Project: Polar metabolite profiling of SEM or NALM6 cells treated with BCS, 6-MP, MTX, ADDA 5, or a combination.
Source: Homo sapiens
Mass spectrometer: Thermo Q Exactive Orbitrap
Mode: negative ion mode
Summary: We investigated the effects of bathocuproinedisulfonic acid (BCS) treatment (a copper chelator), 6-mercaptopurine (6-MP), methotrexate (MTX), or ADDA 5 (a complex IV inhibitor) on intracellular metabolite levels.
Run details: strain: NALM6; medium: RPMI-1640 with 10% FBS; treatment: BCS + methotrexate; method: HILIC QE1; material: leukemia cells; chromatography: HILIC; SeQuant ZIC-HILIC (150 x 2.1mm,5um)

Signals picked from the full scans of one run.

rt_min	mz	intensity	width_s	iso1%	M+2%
4.69	275.973	7.6e6	12	-	-
4.70	244.973	1.3e7	12	-	-
4.70	394.944	1.1e7	10	-	-
4.70	258.000	9.8e6	8	-	-
4.71	303.975	6.7e7	13	-	-
4.71	260.981	4.1e7	13	-	-
4.71	228.013	1.9e7	17	-	-
4.71	170.995	1.1e7	25	-	-
4.71	199.983	7.9e6	30	-	-
4.71	381.982	7.2e6	13	-	-
4.81	641.945	1.6e7	3	26	14
4.81	245.972	1.3e7	5	-	-
4.81	625.950	1.1e7	3	26	14
4.82	130.087	1.7e7	8	-	-
4.82	89.025	1.2e7	18	-	-
4.84	335.017	1.1e7	16	19	-
4.84	181.992	1.4e7	19	9	10
4.84	138.002	1.1e7	14	-	-
4.84	182.010	8.4e6	43	-	-
4.87	147.030	3.1e7	13	6	-
4.90	129.019	1.3e7	11	-	-
5.14	394.966	5.3e8	3	16	8
5.14	89.025	1.1e7	8	4	-
5.24	89.025	1.3e7	11	-	-
5.24	758.967	9.2e6	13	33	19
5.35	257.982	5.6e7	5	14	9
5.35	228.013	1.0e7	4	12	-
5.35	110.958	1.0e7	6	-	-
5.35	233.030	9.5e6	3	8	-
5.35	138.986	8.5e6	8	-	-
5.40	275.014	4.5e7	3	13	5
5.40	362.994	4.4e7	3	14	12
5.40	396.960	2.5e7	3	17	-
5.40	89.025	1.0e7	8	-	-
5.40	228.013	8.7e6	4	-	-
5.40	233.031	8.6e6	5	-	-
5.40	269.040	8.5e6	3	18	1
5.51	257.982	3.2e7	12	13	16
5.54	394.966	4.3e8	6	15	8
5.54	362.994	8.4e7	8	15	10
